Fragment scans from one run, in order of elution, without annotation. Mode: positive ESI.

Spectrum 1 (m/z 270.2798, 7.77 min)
**major (over 40%)** 211.1379
**moderate (10 to 40%)** 168.9788

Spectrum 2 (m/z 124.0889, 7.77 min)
**major (over 40%)** 124.0891
**moderate (10 to 40%)** 123.0945
**minor (up to 10%)** 122.8319

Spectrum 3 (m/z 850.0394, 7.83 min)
**major (over 40%)** 808.0055	850.0491
**moderate (10 to 40%)** 229.9662	246.9220	299.9189	313.2045	384.2654	493.2025	807.8600	808.9614
**minor (up to 10%)** 227.9323	236.9566	269.8770	283.9183	413.2000	443.0600	494.3634	580.0469

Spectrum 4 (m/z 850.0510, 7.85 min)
**major (over 40%)** 808.0060
**moderate (10 to 40%)** 319.9309	563.9698	675.9698	807.9084	809.0048	850.0481
**minor (up to 10%)** 229.9347	248.9050	320.9221	411.9261	491.3779	541.9654	543.9716	583.9924	655.8925	805.5622	807.7323

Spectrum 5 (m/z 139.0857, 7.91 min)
**major (over 40%)** 139.0879
**moderate (10 to 40%)** 121.0770

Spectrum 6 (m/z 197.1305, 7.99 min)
**major (over 40%)** 197.1300
**moderate (10 to 40%)** 169.1254

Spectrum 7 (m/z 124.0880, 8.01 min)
**major (over 40%)** 124.0867
**minor (up to 10%)** 120.0573

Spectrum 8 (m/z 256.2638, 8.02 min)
**major (over 40%)** 256.2610
**minor (up to 10%)** 148.5556

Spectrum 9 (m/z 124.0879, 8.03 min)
**major (over 40%)** 124.0866
**minor (up to 10%)** 123.0928	124.0339

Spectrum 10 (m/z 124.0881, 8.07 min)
**major (over 40%)** 124.0876
**moderate (10 to 40%)** 123.0819
**minor (up to 10%)** 123.0516	123.9616	123.9706	124.0388

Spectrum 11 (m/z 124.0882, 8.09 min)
**major (over 40%)** 124.0878
**minor (up to 10%)** 97.0553	107.0840

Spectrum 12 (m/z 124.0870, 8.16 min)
**major (over 40%)** 124.0869
**moderate (10 to 40%)** 83.0631

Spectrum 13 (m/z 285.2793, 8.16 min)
**major (over 40%)** 82.9458	97.0984	129.0945	137.1321	248.2481
**moderate (10 to 40%)** 253.8783

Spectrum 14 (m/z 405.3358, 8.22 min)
**major (over 40%)** 405.3332
**minor (up to 10%)** 90.0960	169.1582	258.1643	385.3531	399.1901	402.8794

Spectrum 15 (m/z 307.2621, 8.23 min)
**major (over 40%)** 307.2637
**moderate (10 to 40%)** 305.1356

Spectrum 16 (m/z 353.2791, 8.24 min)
**major (over 40%)** 353.2795
**moderate (10 to 40%)** 299.1373	331.2790	349.9214
**minor (up to 10%)** 86.0614	128.1011	177.1182	251.1242	279.0844	295.2082	331.3109	332.2763	333.0524

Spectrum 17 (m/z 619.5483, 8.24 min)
**major (over 40%)** 228.9167	245.0253	245.9344	248.9863	256.8233	262.9347	263.9230	277.9629	289.1082	289.9380	290.9386	293.9261	332.9120	349.9428	354.9565	356.9513	399.1929	416.0562

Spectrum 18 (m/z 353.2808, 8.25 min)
**major (over 40%)** 353.2799
**moderate (10 to 40%)** 147.0573	195.0965	313.2874	331.3040	351.2431

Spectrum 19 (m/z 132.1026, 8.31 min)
**major (over 40%)** 132.1040
**moderate (10 to 40%)** 86.0978
**minor (up to 10%)** 86.0826	87.0976

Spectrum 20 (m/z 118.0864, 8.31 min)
**major (over 40%)** 118.0888
**moderate (10 to 40%)** 118.0584

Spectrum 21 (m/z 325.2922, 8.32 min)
**major (over 40%)** 285.2706	325.2944
**moderate (10 to 40%)** 109.1043	115.0516	181.0546	226.0503	250.2681	267.2708	282.8168	285.2377	307.0232

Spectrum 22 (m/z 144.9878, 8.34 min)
**major (over 40%)** 121.9617	144.9875
**moderate (10 to 40%)** 131.9681

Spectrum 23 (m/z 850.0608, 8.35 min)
**major (over 40%)** 808.0048
**moderate (10 to 40%)** 227.9346	245.9325	247.9389	411.8771	544.9549	663.1652	676.0020	807.9154	809.0277	850.0498
**minor (up to 10%)** 208.0039	237.9574	248.8780	273.9403	443.3192	451.9509	523.9631

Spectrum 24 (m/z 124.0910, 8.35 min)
**major (over 40%)** 124.0898
**minor (up to 10%)** 106.0322

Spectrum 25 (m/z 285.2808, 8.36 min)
**major (over 40%)** 285.2827
**moderate (10 to 40%)** 85.0686	97.1027	153.1311	161.1341	167.1452	251.1982	266.1242
**minor (up to 10%)** 170.0423	225.8853	227.1652	261.9015	267.0924	267.2360

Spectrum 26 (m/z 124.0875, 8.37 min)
**major (over 40%)** 124.0873
**moderate (10 to 40%)** 123.0874	123.0930	123.9524	124.0377

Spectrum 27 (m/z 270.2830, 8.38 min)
**major (over 40%)** 93.0711	95.0810	111.1157	124.0626	137.0826	184.9927	190.0420	207.9687	209.0170	211.1471

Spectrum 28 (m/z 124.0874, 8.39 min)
**major (over 40%)** 124.0885
**moderate (10 to 40%)** 123.0745
**minor (up to 10%)** 123.9689

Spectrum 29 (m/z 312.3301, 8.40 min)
**major (over 40%)** 312.3270
**minor (up to 10%)** 173.1333	188.1096	237.1091	251.1250	253.2702	255.1234	256.0732	268.0988	270.2812	297.0546	310.1347

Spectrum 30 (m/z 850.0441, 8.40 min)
**major (over 40%)** 808.0074
**moderate (10 to 40%)** 236.9734	245.9156	267.9739	271.9326	284.9995	289.9420	297.9356	299.9301	307.9937	403.0474	431.9558	449.9250	470.1369	563.9691	655.9748	808.0897	808.9773

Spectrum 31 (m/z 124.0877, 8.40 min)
**major (over 40%)** 124.0873
**moderate (10 to 40%)** 124.0384	124.0689
**minor (up to 10%)** 124.0152

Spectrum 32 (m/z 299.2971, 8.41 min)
**major (over 40%)** 299.2928
**moderate (10 to 40%)** 95.0883	109.1006	112.1234	159.1404	213.1930	240.1149	257.0573	257.1763	275.2581	279.2689	296.9071

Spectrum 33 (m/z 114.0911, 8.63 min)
**major (over 40%)** 114.0917
**minor (up to 10%)** 113.1463

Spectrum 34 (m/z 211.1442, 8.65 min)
**major (over 40%)** 211.1417
**moderate (10 to 40%)** 153.0665

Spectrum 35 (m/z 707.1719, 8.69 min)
**major (over 40%)** 707.1733
**moderate (10 to 40%)** 87.0487	371.0931	373.0807	373.0998
**minor (up to 10%)** 159.1176	300.0584	304.1995	355.0849	356.0730	358.0745	359.0281	360.0137	365.3167	430.0855	447.1323	448.0697	664.9005

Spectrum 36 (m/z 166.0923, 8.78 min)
**major (over 40%)** 120.0820	148.0926
**moderate (10 to 40%)** 83.0604	125.0796

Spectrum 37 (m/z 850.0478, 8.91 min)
**major (over 40%)** 807.9990
**moderate (10 to 40%)** 197.1189	250.8942	271.9432	324.9132	359.9542	372.1227	458.7601	476.9434	809.0258	850.0529
**minor (up to 10%)** 155.9893	227.9196	309.1271	319.9388	447.9641	561.4547	683.5648

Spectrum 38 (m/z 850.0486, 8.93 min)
**major (over 40%)** 807.9969
**moderate (10 to 40%)** 431.9564	543.9484	675.9811	807.9028	809.0052	850.0429
**minor (up to 10%)** 117.0889	192.9098	245.9260	301.0059	301.0342	319.9961	328.9444	328.9887	458.9554	677.0046	809.9562

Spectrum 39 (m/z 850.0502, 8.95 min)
**major (over 40%)** 807.9166	808.0035	850.0434
**moderate (10 to 40%)** 177.1051	185.9493	227.9249	235.1371	245.0486	246.8915	247.9322	370.9716	440.9638	543.9592	563.9387	675.9374	675.9984	808.9222	809.0016

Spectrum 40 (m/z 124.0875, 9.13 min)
**major (over 40%)** 124.0868
**moderate (10 to 40%)** 123.9590

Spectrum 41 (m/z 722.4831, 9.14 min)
**major (over 40%)** 439.1948	495.2586	551.3207	663.4453	664.4435
**moderate (10 to 40%)** 195.0716	327.0490	383.1065	383.1406	496.2520	552.2943	552.3385	607.3553	607.4026	608.3849	663.3591	664.3968	685.4167

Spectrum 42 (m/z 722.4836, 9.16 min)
**major (over 40%)** 439.2043	495.2690	551.3343	663.4532
**moderate (10 to 40%)** 188.9026	327.0720	328.0864	383.1417	496.2444	496.2784	529.4234	552.3240	607.4031	663.3912	664.4275	664.4924	665.4678	685.4343

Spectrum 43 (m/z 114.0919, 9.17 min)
**major (over 40%)** 114.0905
**moderate (10 to 40%)** 114.0390

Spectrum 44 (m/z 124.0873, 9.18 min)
**major (over 40%)** 124.0855
**moderate (10 to 40%)** 124.0566
**minor (up to 10%)** 123.0958

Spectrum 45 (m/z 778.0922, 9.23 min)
**major (over 40%)** 693.9816
**moderate (10 to 40%)** 101.0758	124.0675	317.9340	327.9276	335.2182	355.0585	429.9468	467.9629	561.9738	694.9877	736.0275	736.0685	752.8418
**minor (up to 10%)** 193.0787	293.1820	315.9598	382.2957

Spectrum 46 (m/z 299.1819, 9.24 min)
**major (over 40%)** 299.1819
**moderate (10 to 40%)** 193.1159	283.1549	297.1648	297.2976
**minor (up to 10%)** 108.8625

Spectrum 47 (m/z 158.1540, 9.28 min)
**major (over 40%)** 158.1514
**moderate (10 to 40%)** 90.9757	117.9583

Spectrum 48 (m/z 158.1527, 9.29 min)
**major (over 40%)** 158.1562
**moderate (10 to 40%)** 142.0640
**minor (up to 10%)** 112.0772

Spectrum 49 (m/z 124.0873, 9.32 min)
**major (over 40%)** 124.0863
**moderate (10 to 40%)** 123.0917
**minor (up to 10%)** 124.0574

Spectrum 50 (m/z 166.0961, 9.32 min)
**major (over 40%)** 166.0943
**moderate (10 to 40%)** 120.0866	124.0833	138.0802

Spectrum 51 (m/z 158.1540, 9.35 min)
**major (over 40%)** 158.1568
**moderate (10 to 40%)** 102.0949

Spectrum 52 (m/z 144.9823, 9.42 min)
**major (over 40%)** 144.9852
**moderate (10 to 40%)** 88.0784	121.9689

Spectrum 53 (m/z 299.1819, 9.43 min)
**major (over 40%)** 299.1794
**moderate (10 to 40%)** 166.0432	237.1929
**minor (up to 10%)** 175.9938

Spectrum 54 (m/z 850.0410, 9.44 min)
**major (over 40%)** 808.0035
**moderate (10 to 40%)** 675.9678	695.9793	809.0015
**minor (up to 10%)** 175.9872	236.9274	255.9478	285.8156	349.9645	430.0239	431.9348	445.1385	454.9430	470.3840	523.9272	563.9739	676.8661	808.9481

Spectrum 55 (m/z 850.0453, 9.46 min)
**major (over 40%)** 807.9992	850.0535
**moderate (10 to 40%)** 808.9999	810.0250
**minor (up to 10%)** 167.9417	227.8968	248.9156	299.9316	319.9279	399.7169	518.5679	543.9817	552.0136	578.1069	655.9653	675.9703	807.8998	809.9364

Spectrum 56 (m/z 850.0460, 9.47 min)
**major (over 40%)** 808.0016
**moderate (10 to 40%)** 299.9257	675.9811	809.0067	850.0497
**minor (up to 10%)** 87.0415	117.0896	160.1412	175.1336	291.9373	333.0995	355.0395	373.1125	429.0921	513.9626	563.9476	635.9760	809.9814

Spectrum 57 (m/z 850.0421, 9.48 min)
**major (over 40%)** 808.0050
**moderate (10 to 40%)** 247.1779	299.0629	359.0220	371.1094	675.9985	808.9906	850.0531
**minor (up to 10%)** 173.9904	223.0621	248.9160	267.0011	299.9374	320.9242	355.0738	451.9062	451.9614	678.9630

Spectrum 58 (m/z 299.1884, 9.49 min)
**major (over 40%)** 299.1866
**moderate (10 to 40%)** 141.0537	154.0829	235.0171	241.1578	242.1365	256.9672	259.1476	263.8194	291.0603
**minor (up to 10%)** 224.0019

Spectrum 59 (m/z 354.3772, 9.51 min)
**major (over 40%)** 354.3721
**minor (up to 10%)** 87.8674	112.1092	156.8824	162.9746	175.1329	197.1287	218.1668	234.0392	239.1531	286.0733	293.1858	296.1498	298.3192	323.1180	336.3672	338.3409	352.2994

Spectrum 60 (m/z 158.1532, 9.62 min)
**major (over 40%)** 158.1548
**moderate (10 to 40%)** 115.9642

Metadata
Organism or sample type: Staphylococcus haemolyticus
Acquired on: maXis
Study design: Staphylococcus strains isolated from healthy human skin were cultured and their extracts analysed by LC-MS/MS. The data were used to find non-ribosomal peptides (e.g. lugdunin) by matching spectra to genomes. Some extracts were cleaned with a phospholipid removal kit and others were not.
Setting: healthy human skin isolate
Material: bacterial culture supernatant extract
Medium: Tryptic Soy Broth
Extract: methanol
Project: Staphylococcus healthy skin isolates
